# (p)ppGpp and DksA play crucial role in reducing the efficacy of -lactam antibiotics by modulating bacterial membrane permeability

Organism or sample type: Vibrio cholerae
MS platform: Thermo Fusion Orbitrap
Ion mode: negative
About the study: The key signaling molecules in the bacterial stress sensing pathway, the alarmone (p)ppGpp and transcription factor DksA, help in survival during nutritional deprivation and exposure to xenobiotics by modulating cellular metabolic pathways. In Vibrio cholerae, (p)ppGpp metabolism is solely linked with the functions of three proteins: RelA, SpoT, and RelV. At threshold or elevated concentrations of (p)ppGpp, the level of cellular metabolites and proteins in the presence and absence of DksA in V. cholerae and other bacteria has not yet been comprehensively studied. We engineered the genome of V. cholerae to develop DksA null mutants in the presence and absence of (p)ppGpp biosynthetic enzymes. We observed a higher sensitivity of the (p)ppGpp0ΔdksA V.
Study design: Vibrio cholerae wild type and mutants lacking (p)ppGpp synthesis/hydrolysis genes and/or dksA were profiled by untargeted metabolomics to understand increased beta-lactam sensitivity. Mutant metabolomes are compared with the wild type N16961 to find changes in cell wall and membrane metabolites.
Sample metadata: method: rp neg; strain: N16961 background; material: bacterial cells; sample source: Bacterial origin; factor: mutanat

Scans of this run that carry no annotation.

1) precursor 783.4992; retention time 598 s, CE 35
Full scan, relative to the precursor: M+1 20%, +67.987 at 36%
61.988(5)
78.959(4)
140.011(4)
196.038(2)
253.217(100)
254.221(51)
281.248(37)
282.251(25)
714.509(6)
715.510(51)
715.577(3)
716.516(3)
783.497(3)

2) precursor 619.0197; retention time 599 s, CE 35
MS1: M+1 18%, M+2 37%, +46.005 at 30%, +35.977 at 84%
61.988(70)
108.891(22)
131.058(22)
152.869(21)
166.974(20)
207.907(23)
227.203(22)
255.233(62)
266.986(36)
290.290(20)
290.986(26)
363.811(21)
364.983(57)
414.979(98)
428.975(26)
432.989(30)
434.984(100)
452.977(31)
454.993(95)
475.000(40)
495.005(28)

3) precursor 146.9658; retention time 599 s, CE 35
61.988(100)

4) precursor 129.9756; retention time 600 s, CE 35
61.988(100)

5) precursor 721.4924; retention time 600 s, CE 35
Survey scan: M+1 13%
61.988(9)
78.959(10)
100.933(2)
104.898(2)
152.996(21)
171.006(6)
227.032(3)
253.217(93)
254.220(88)
255.234(78)
256.236(36)
257.240(11)
365.955(3)
391.225(3)
719.490(2)
721.495(100)

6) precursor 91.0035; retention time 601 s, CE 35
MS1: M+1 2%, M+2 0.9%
54.012(100)
56.548(79)
64.186(84)
67.556(78)
71.735(95)
74.772(75)

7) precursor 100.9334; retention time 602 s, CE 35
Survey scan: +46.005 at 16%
51.580(75)
52.377(82)
60.281(77)
63.884(85)
84.986(100)

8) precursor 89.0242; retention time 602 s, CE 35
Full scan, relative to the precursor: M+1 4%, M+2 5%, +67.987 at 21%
52.564(15)
54.469(15)
68.295(14)
75.739(15)
79.383(14)
89.024(100)

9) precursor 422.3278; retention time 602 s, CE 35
61.988(23)
83.896(19)
99.983(18)
107.067(22)
112.985(21)
274.028(20)
278.986(100)
283.737(19)
298.992(57)
314.001(19)
316.984(19)
318.999(34)
409.004(20)
413.358(19)

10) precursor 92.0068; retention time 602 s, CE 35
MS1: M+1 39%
58.006(89)
64.014(86)
71.088(100)
76.045(92)

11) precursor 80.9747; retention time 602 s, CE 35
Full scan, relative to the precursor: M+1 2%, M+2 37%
50.635(97)
58.254(100)
69.460(96)

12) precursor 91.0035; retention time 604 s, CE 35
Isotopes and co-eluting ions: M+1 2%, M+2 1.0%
59.666(87)
76.445(100)

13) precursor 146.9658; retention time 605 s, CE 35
61.988(100)

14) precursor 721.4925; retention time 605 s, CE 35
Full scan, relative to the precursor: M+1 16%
61.988(7)
78.959(7)
146.840(2)
152.995(15)
158.998(2)
171.006(4)
219.937(2)
253.217(86)
254.220(73)
255.234(79)
256.236(33)
257.239(11)
275.746(2)
296.862(2)
326.880(2)
391.225(3)
616.790(2)
721.495(100)

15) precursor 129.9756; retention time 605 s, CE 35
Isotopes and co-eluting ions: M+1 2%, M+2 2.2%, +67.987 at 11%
61.988(100)

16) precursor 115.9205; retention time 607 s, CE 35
71.309(10)
71.867(8)
99.925(100)
112.993(9)
115.920(71)

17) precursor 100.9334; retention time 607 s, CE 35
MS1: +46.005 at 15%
62.485(100)
68.862(89)
81.114(94)
93.288(98)

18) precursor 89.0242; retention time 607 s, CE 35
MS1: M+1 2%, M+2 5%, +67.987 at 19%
52.941(16)
59.452(15)
59.796(17)
61.086(14)
61.726(16)
64.502(19)
68.507(15)
70.741(16)
72.794(15)
76.318(15)
89.024(100)

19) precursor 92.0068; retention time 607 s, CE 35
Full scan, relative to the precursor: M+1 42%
70.764(88)
83.648(100)
88.819(100)

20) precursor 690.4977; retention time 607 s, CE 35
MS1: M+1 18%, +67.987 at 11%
61.988(6)
78.959(12)
78.961(3)
128.935(3)
140.011(5)
152.995(6)
227.201(19)
253.217(97)
253.265(3)
254.220(100)
255.234(64)
256.236(38)
257.239(13)
283.264(8)
321.152(3)
355.250(3)
391.225(5)
391.780(3)
454.284(3)
645.450(7)
662.131(3)
690.499(47)

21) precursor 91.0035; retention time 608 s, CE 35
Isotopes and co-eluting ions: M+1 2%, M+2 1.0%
53.570(91)
56.782(90)
63.895(96)
75.156(87)
84.568(100)

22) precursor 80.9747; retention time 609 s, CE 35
59.855(90)
64.835(84)
77.985(100)

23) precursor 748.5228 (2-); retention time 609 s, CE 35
61.988(6)
81.752(2)
116.923(2)
152.995(12)
169.385(2)
198.605(2)
253.217(51)
254.220(34)
255.234(24)
256.236(14)
281.249(58)
282.252(35)
283.266(16)
284.267(7)
333.529(2)
389.038(2)
492.334(3)
640.471(2)
748.520(100)
901.505(3)
1016.723(3)
1388.652(3)

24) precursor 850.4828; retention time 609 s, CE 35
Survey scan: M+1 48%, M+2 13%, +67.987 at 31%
112.985(4)
140.011(3)
196.038(2)
253.217(100)
254.220(3)
281.248(46)
478.294(4)
714.508(48)
782.493(10)

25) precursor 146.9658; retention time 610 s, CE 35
61.988(100)

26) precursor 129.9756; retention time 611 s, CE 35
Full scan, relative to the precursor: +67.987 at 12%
61.988(100)

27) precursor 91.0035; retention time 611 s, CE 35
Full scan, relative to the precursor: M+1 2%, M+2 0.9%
50.151(78)
52.744(100)
60.284(79)
60.926(84)
61.736(93)
67.492(86)
88.663(88)

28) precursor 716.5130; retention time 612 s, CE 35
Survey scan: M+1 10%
78.959(3)
140.011(5)
196.038(3)
253.217(100)
254.220(47)
255.223(15)
281.248(21)
282.252(19)
283.264(13)
480.304(2)
716.517(30)

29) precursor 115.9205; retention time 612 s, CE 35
80.877(8)
99.926(100)
100.962(8)
115.920(72)

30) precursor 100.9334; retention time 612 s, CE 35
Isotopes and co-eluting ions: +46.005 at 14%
50.837(89)
62.006(92)
66.660(89)
71.554(78)
79.176(83)
82.619(100)
85.897(90)

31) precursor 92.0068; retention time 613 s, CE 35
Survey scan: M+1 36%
50.426(85)
54.908(91)
57.239(90)
61.017(94)
71.499(93)
76.419(100)

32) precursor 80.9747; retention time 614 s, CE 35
56.701(89)
59.835(86)
59.844(87)
65.395(97)
68.894(87)
76.072(100)

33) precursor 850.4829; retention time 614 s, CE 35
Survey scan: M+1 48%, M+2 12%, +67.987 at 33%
112.985(4)
140.011(2)
253.217(100)
281.248(36)
478.294(3)
714.507(49)
782.495(11)

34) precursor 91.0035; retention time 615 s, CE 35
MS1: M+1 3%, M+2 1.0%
52.073(85)
52.287(73)
71.827(94)
80.498(76)
81.192(73)
89.451(100)

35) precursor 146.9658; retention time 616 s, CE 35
61.988(100)
70.080(2)
93.988(2)
102.931(2)
138.126(2)

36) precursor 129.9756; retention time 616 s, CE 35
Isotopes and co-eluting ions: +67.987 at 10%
52.488(3)
61.988(100)
63.310(3)
64.684(4)
67.837(3)
68.067(3)
94.304(4)
97.682(3)
104.661(3)
110.357(3)

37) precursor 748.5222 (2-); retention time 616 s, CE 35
87.282(3)
149.996(4)
150.012(3)
152.995(11)
171.006(5)
171.980(3)
197.522(3)
207.743(3)
253.217(49)
254.220(28)
255.234(22)
256.236(13)
265.147(15)
266.150(3)
278.867(3)
281.248(50)
282.252(39)
283.265(17)
284.267(12)
388.988(3)
434.913(3)
748.520(100)

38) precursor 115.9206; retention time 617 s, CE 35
50.728(11)
52.675(10)
53.571(10)
68.383(11)
72.621(11)
75.209(10)
76.149(11)
83.157(11)
91.600(11)
98.213(10)
99.925(96)
113.697(12)
115.920(100)

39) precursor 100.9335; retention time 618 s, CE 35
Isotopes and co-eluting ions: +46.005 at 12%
50.202(98)
53.590(92)
65.384(98)
65.707(91)
87.716(100)

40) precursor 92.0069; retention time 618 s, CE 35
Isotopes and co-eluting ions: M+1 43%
52.583(100)
55.921(90)
68.333(87)
78.114(90)
85.093(93)
85.568(93)

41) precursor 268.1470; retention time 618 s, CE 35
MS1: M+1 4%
81.952(2)
96.960(9)
98.956(100)
98.964(19)
268.146(55)

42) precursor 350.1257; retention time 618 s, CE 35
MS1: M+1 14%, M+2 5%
61.988(6)
96.960(45)
265.148(100)
266.151(4)
350.124(4)

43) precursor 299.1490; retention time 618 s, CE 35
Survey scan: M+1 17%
57.035(2)
63.096(2)
78.902(2)
82.909(2)
112.034(2)
146.987(2)
150.010(4)
165.938(2)
183.012(8)
184.015(12)
185.008(56)
185.017(9)
186.015(9)
199.023(7)
227.142(2)
249.116(2)
251.745(3)
299.146(100)

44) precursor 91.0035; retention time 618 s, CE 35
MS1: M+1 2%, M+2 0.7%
53.103(92)
53.485(85)
54.312(100)
73.604(85)
84.963(90)
85.108(88)

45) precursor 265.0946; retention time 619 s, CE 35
79.957(2)
96.960(100)

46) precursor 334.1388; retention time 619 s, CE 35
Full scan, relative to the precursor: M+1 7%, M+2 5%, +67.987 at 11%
61.988(2)
96.960(70)
97.959(2)
98.956(5)
265.148(32)
266.151(100)
267.142(6)

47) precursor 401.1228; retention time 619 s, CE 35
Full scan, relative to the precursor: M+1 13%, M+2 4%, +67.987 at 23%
96.960(22)
265.148(100)
266.151(5)
333.135(5)

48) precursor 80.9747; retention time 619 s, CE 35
54.924(100)
66.172(87)

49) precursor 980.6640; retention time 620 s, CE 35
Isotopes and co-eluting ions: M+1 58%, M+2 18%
96.960(20)
265.148(100)

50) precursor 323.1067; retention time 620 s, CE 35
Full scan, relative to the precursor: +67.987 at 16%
96.960(50)
178.992(6)
198.998(3)
216.989(3)
265.148(100)

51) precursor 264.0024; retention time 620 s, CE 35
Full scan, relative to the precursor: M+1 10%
96.960(100)

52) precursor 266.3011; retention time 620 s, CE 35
96.960(100)
97.959(6)
98.956(28)
98.964(5)

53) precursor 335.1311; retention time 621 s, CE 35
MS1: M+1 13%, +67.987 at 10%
78.954(5)
82.993(6)
85.887(6)
96.960(24)
98.956(68)
98.964(14)
123.928(6)
265.148(20)
266.151(17)
267.142(100)

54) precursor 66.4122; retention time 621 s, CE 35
57.360(100)
57.752(86)

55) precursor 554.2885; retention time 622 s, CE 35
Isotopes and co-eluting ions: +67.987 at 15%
63.082(4)
96.960(32)
191.032(5)
262.747(4)
265.148(100)
266.151(66)
300.976(5)
315.145(5)
316.066(5)
350.990(5)
377.460(6)
390.980(11)
554.288(38)

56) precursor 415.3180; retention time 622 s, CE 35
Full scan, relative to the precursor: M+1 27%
69.898(52)
96.959(64)
149.999(64)
156.890(59)
179.098(50)
181.892(49)
214.123(62)
265.148(100)
266.336(52)
343.196(67)
398.422(55)

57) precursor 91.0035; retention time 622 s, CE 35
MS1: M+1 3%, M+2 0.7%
52.347(100)
52.452(86)
54.644(92)
63.371(91)
64.141(87)
68.111(92)

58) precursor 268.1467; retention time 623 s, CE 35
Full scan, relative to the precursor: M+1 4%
81.952(3)
96.960(8)
97.959(2)
98.956(100)
98.964(22)
268.146(63)

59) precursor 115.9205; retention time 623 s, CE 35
83.931(8)
94.993(8)
99.926(100)
115.920(78)

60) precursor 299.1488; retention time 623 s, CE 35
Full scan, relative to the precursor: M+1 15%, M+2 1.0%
119.050(2)
172.000(2)
183.012(10)
184.015(16)
185.008(68)
185.016(10)
186.016(3)
253.253(5)
299.149(100)

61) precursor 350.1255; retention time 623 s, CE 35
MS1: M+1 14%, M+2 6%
61.988(7)
96.960(43)
265.148(100)
266.151(5)
350.125(6)

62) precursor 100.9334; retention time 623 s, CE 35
66.203(89)
71.342(86)
72.428(100)
80.116(88)
89.711(84)

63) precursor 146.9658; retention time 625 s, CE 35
54.938(3)
61.988(100)
76.025(2)
96.056(2)
